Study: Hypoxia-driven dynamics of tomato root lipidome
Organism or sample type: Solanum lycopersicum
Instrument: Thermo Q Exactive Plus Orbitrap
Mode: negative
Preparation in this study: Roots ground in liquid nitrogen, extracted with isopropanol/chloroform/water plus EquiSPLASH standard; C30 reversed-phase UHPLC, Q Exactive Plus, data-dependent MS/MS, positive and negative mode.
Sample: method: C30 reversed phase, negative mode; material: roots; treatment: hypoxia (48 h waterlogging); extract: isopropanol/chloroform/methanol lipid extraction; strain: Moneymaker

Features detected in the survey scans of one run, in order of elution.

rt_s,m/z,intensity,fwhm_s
1025,932.6753,4.9e5,10
1025,714.5071,1.1e5,11
1026,112.9798,1.3e5,4
1027,113.0228,1.7e5,5
1028,922.6390,6.6e4,10
1029,840.5759,6.0e5,13
1029,113.9875,5.7e5,11
1029,117.9349,4.7e5,5
1029,117.9177,2.0e5,29
1029,112.9457,1.6e5,5
1030,112.9800,1.5e5,12
1031,842.5832,8.8e4,18
1031,112.9446,1.6e5,8
1031,334.8546,6.9e4,25
1035,189.9203,3.9e5,217
1035,114.9327,2.2e5,44
1035,113.0221,1.3e5,6
1035,336.8556,8.5e4,28
1035,143.0702,7.3e4,276
1035,958.6905,7.2e4,11
1036,117.9349,5.7e5,20
1036,113.9875,5.6e5,22
1036,142.9278,3.2e5,25
1036,101.9323,2.2e5,32
1036,100.9245,2.0e5,18
1036,112.9804,1.6e5,15
1036,114.9884,1.3e5,23
1036,303.8984,7.7e4,15
1036,199.8503,6.8e4,12
1036,127.0387,6.6e4,10
1037,576.3963,7.4e4,8
1039,575.3928,2.0e5,8
1039,113.0231,1.9e5,11
1039,112.9443,1.2e5,2
1040,499.3793,1.0e5,9
1042,744.5552,5.4e5,11
1042,828.5762,3.1e5,16
1042,112.9802,1.5e5,5
1044,112.9807,1.3e5,2
1047,515.4467,2.5e5,11
1047,248.9602,2.3e5,15
1049,112.9454,1.7e5,6
1050,112.9799,1.5e5,13
1050,112.9808,1.4e5,7
1052,117.9349,3.9e5,2
1053,117.9349,4.5e5,3
1053,844.6519,1.6e5,11
1054,112.9801,1.5e5,10
1055,846.6231,1.3e5,15
1056,113.0226,2.1e5,10
1057,609.5576,1.2e5,10
1059,117.9349,6.2e5,19
1059,765.5287,2.7e5,7
1059,114.9327,2.3e5,29
1059,811.5189,7.1e4,9
1060,874.6625,3.0e5,13
1060,182.9877,1.1e5,412
1060,210.9158,9.7e4,18
1063,782.5704,2.5e5,11
1063,113.0222,1.6e5,6
1065,256.9061,8.8e4,15
1065,303.8983,6.8e4,22
1066,200.8581,3.1e5,19
1066,136.8904,2.2e5,16
1066,259.9005,1.7e5,20
1066,114.9884,1.2e5,28
1066,336.8556,1.2e5,25
1066,783.5738,1.2e5,11
1066,135.8935,8.5e4,14
1066,201.8583,7.5e4,17
1066,103.0386,1.2e5,29
1067,113.0240,9.5e4,8
1068,946.6906,1.4e5,10
1071,145.0494,2.5e5,18
1071,131.0337,1.4e5,128
1072,529.4625,2.4e5,12
1072,158.9896,1.1e5,85
1072,796.5863,6.7e4,11
1072,956.6136,9.6e4,13
1072,158.9812,7.2e4,7
1074,113.0230,2.1e5,10
1074,910.6233,6.8e4,11
1074,842.6362,5.4e5,10
1074,112.9804,1.8e5,13
1074,158.9688,6.6e4,10
1076,112.9459,1.5e5,2
1078,113.0229,1.9e5,8
1079,112.9449,1.7e5,7
1082,113.9875,5.3e5,10
1082,112.9804,1.4e5,7
1082,782.5609,7.4e4,10
1083,117.9349,4.8e5,7
1084,736.5710,1.0e5,10
1085,112.9808,1.5e5,3
1085,668.5838,9.7e4,10
1085,113.0225,1.9e5,2
1087,117.9177,2.7e5,14
1087,160.8915,6.7e4,20
1088,112.9455,1.6e5,6
1088,158.9674,6.7e4,11
1089,133.9223,3.4e5,47
1089,874.6627,2.1e5,14
1089,213.9101,1.8e5,57
1089,112.9802,1.5e5,10
1091,112.9459,1.5e5,3
1092,872.6373,6.7e4,13
1092,113.0222,1.5e5,9
1093,547.3616,1.2e5,23
1093,228.9937,9.0e4,402
1093,156.9799,5.2e5,55
1093,113.9248,4.4e5,57
1093,142.9278,3.6e5,57
1093,114.9326,2.7e5,22
1093,113.0234,1.8e5,2
1093,134.9205,9.4e4,33
1093,158.9812,6.6e4,24
1094,112.9449,1.6e5,5
1095,113.9875,5.4e5,6
1095,854.5914,3.3e5,12
1095,117.9177,2.3e5,13
1095,146.9265,1.0e5,28
1095,147.9200,9.3e4,235
1095,158.9677,6.8e4,17
1097,112.9801,1.8e5,13
1097,113.0234,1.8e5,5
1097,103.0386,1.2e5,30
1098,885.6422,1.5e5,13
1099,530.4658,7.2e4,14
1099,884.6385,2.5e5,11
1102,529.4625,1.9e5,14
1102,112.9803,1.6e5,17
1103,652.5865,1.4e5,9
1103,112.9464,1.1e5,3
1103,715.5845,6.8e4,11
1104,113.0235,1.8e5,6
1104,798.5194,6.8e4,13
1105,114.9326,2.2e5,12
1105,156.9799,5.0e5,5
1105,133.9223,3.0e5,18
1105,158.9675,7.5e4,13
1107,113.0224,1.5e5,4
1109,112.9459,1.4e5,3
1112,112.9452,1.8e5,21
1114,158.9896,1.1e5,20
1114,872.6385,2.5e5,11
1114,100.9245,1.6e5,8
1116,142.9278,3.0e5,16
1116,112.9454,1.7e5,5
1116,112.9800,1.5e5,14
1117,873.6423,1.7e5,11
1117,158.9675,7.0e4,16
1117,112.9792,1.4e5,4
1117,134.9205,6.9e4,14
1119,856.6517,9.6e4,11
1122,112.9457,1.6e5,10
1123,113.9248,3.3e5,19
1123,113.0221,1.5e5,7
1124,112.9883,1.8e5,120
1127,784.5861,2.3e5,9
1127,100.9245,1.7e5,14
1128,112.9800,1.6e5,12
1128,998.7216,1.5e5,11
1130,145.0494,2.2e5,63
1130,113.0232,2.0e5,10
1130,113.9875,5.7e5,27
1130,162.0186,7.8e4,389
1130,158.9678,6.6e4,13
1132,543.4780,2.1e5,9
1132,112.9458,1.7e5,5
1134,146.9223,1.1e5,59
1135,112.9446,1.5e5,7
1138,112.9802,1.8e5,19
1139,112.9808,1.3e5,13
1139,134.9205,7.8e4,16
1139,158.9811,7.8e4,16
1139,274.8957,6.7e4,16
1141,135.8935,9.5e4,14
1142,259.9005,2.4e5,14
1142,117.9177,2.4e5,36
1142,224.8797,2.1e5,16
1142,100.9244,2.0e5,16
1142,336.8554,1.8e5,15
1142,256.9061,1.3e5,13
1142,294.9501,1.1e5,12
1142,196.8781,1.1e5,10
1142,158.9689,1.0e5,10
1142,228.9053,8.9e4,22
1142,197.9624,8.6e4,11
1142,201.8583,8.6e4,12
1142,335.8558,8.3e4,14
1142,526.3324,8.2e4,7
1142,261.9141,8.1e4,15
1142,260.8989,7.8e4,12
1142,160.8915,7.1e4,36
1142,102.9304,6.9e4,45
1144,200.8581,4.4e5,13
1144,133.9223,3.7e5,39
1144,219.8781,3.7e5,16
1144,142.9277,3.5e5,24
1144,118.9228,3.4e5,36
1144,248.9602,3.3e5,12
1144,136.8903,3.0e5,13
1144,218.8773,2.1e5,16
1144,499.4157,1.7e5,9
1144,271.0159,1.4e5,19
1144,334.8546,1.4e5,16
1144,188.8869,1.1e5,15
1144,162.8923,1.1e5,17
1144,330.8568,1.0e5,26
1144,280.8981,9.6e4,14
1144,342.8548,9.3e4,13
1144,158.9677,9.0e4,30
1144,187.8879,8.5e4,17
1144,186.8871,8.1e4,13
1144,127.0387,7.6e4,18
1144,593.3513,7.4e4,10
1144,100.9446,7.3e4,10
1144,317.0056,7.1e4,12
1144,158.9088,7.0e4,8
1145,826.5871,4.8e5,9
1145,220.8769,3.7e5,16
1145,190.8875,1.4e5,15
1145,860.6384,1.4e5,11
1146,222.8776,5.8e5,16
1146,216.8790,3.0e5,16
1146,113.0227,1.6e5,4
1146,333.8558,1.3e5,17
1146,184.8888,1.1e5,14
1147,780.5970,4.4e5,9
1147,221.8782,2.2e5,16
1147,117.9177,2.1e5,5
1147,712.6098,2.0e5,11
1147,212.8489,8.8e4,16
1148,113.9875,4.2e5,9
1149,113.0233,1.6e5,4
1151,113.0228,1.7e5,3
1151,113.9875,4.1e5,3
1151,112.9799,1.2e5,4
1152,117.9176,2.2e5,4
1154,543.4780,5.9e5,12
1154,142.9277,3.6e5,19
1154,160.9172,2.9e5,41
1155,782.5241,9.9e4,10
1155,544.4815,2.1e5,12
1155,145.0494,2.0e5,12
1155,130.9277,1.8e5,107
1158,103.0386,1.4e5,146
1159,131.9143,1.8e5,129
1160,956.6651,9.5e4,19
1161,118.9254,1.7e5,45
1161,113.0235,1.8e5,9
1161,118.9351,1.0e5,57
1162,112.9801,1.4e5,13
1163,101.9322,2.5e5,100
1163,158.9812,8.9e4,27
1164,100.9244,2.2e5,14
1164,814.5870,1.7e5,8
1164,130.9277,1.6e5,22
1164,700.6102,1.5e5,9
1164,869.6103,1.5e5,16
1164,112.9800,1.4e5,3
1164,158.9090,7.0e4,14
1164,114.9326,2.8e5,69
1164,768.5970,2.1e5,7
1164,131.0337,9.7e4,17
1164,134.9205,9.5e4,38
1165,879.6350,1.2e5,10
1165,113.9248,4.7e5,46
1165,133.9223,3.7e5,23
1165,868.6072,3.2e5,16
1167,112.9798,1.3e5,7
1169,113.0227,1.9e5,4
1169,898.6541,9.5e4,10
1171,157.0495,7.1e4,308
1172,112.9802,1.6e5,14
1172,555.4782,1.5e5,9
1172,780.5971,2.9e5,10
1172,826.5870,2.7e5,9
1173,712.6097,3.3e5,9
1173,142.9277,2.8e5,9
1173,870.6207,9.5e4,11
1173,853.6197,9.3e4,9
1173,158.9813,7.0e4,13
1175,138.0184,1.4e5,184
1176,467.4467,7.5e4,11
1177,113.0225,1.8e5,6
1178,112.9803,1.6e5,11
1178,112.9445,1.5e5,3
1179,772.5861,2.5e5,8
1180,116.9194,4.2e5,3
1183,888.6606,1.9e5,10
1183,112.9798,1.5e5,3
1183,158.9896,1.2e5,76
1184,248.9602,1.7e5,15
1186,112.9800,1.6e5,8
1186,146.9223,1.0e5,48
1188,527.4468,1.7e5,9
1189,112.9451,1.7e5,7
1189,528.4502,8.1e4,9
1192,112.9803,1.7e5,20
1193,872.6832,2.7e5,10
1193,867.6356,1.1e5,9
1194,113.0235,1.8e5,5
1195,657.5464,1.1e5,10
1195,798.6017,7.1e4,11
1195,213.9100,1.6e5,26
1195,146.9206,1.4e5,25
1196,142.9278,3.4e5,23
1196,114.9326,2.5e5,29
1196,112.9453,1.6e5,15
1196,158.9676,8.7e4,25
1196,158.9818,7.1e4,5
1197,113.9248,4.1e5,17
1197,133.9223,3.4e5,30
1197,100.9245,2.0e5,28
1197,210.9158,8.9e4,26
1198,117.9177,2.3e5,19
1198,130.9277,1.7e5,26
1198,145.9255,8.0e4,27
1199,902.6937,3.6e5,10
1199,101.9322,2.3e5,27
1199,764.6019,2.1e5,9
1199,118.9255,1.4e5,27
1199,637.5889,1.1e5,9
1200,145.0494,2.1e5,43
1201,679.5670,1.3e5,10
1201,696.6148,2.2e5,10
1201,113.0234,2.1e5,7
1203,112.9803,1.6e5,19
1203,112.9808,1.6e5,10
1205,113.9875,5.5e5,5
1205,134.8933,4.1e5,10
1205,136.8903,1.6e5,20
1205,112.9882,1.6e5,9
1206,258.9006,4.6e5,23
1206,160.9173,2.4e5,25
1206,118.9351,9.4e4,25
1207,200.8581,1.6e5,22
1207,336.8556,8.3e4,25
1208,113.9875,4.8e5,3
1208,112.9804,1.5e5,3
1208,259.9005,1.0e5,22
1208,828.6028,7.5e4,8
1209,821.6301,1.9e5,8
1209,160.9781,1.2e5,29
1209,158.9688,6.7e4,7
1210,113.9875,5.2e5,4
1210,113.0224,2.1e5,10
1210,112.9895,6.8e4,8
1210,158.9814,6.6e4,9
1211,671.4878,1.6e5,7
1211,112.9456,1.6e5,9
1211,974.7218,1.1e5,12
1212,984.6447,9.3e4,10
1212,938.6547,9.7e4,8
1212,555.4781,7.3e4,9
1214,752.6021,1.4e5,13
1214,113.0238,1.1e5,3
1217,112.9806,9.5e4,3
1217,158.9896,7.7e4,6
1217,684.6148,3.9e5,9
1221,112.9461,1.3e5,4
1221,113.9875,4.8e5,7
1222,113.0226,1.7e5,8
1224,112.9447,1.7e5,6
1224,138.0184,1.2e5,8
1224,112.9883,1.9e5,131
1225,221.8782,1.0e5,28
1226,810.5921,4.2e5,8
1226,112.9799,1.7e5,10
1227,112.9457,1.8e5,12
1227,112.9801,1.6e5,8
1229,158.9896,9.6e4,10
1230,222.8777,2.7e5,29
1230,113.0229,2.0e5,5
1230,200.8581,1.9e5,16
1230,213.9101,1.9e5,17
1230,131.9143,1.6e5,31
1230,224.8798,1.1e5,29
1230,271.0160,9.6e4,16
1230,118.9351,8.9e4,29
1230,547.3616,7.7e4,16
1230,158.9812,7.0e4,26
1230,117.9272,6.1e5,27
1230,258.9006,4.8e5,16
1230,113.9248,4.0e5,12
1230,101.9322,2.2e5,28
1230,118.9255,1.5e5,28
1230,902.6947,1.4e5,12
1230,259.9005,1.2e5,15
1230,112.9808,1.1e5,4
1230,900.6698,9.9e4,10
1230,336.8555,9.8e4,14
1230,134.9205,8.7e4,28
1230,102.9304,6.6e4,10
1233,118.9228,2.9e5,23
1233,220.8769,1.9e5,29
1233,219.8781,1.7e5,30
1233,130.9277,1.5e5,25
1233,218.8773,9.7e4,30
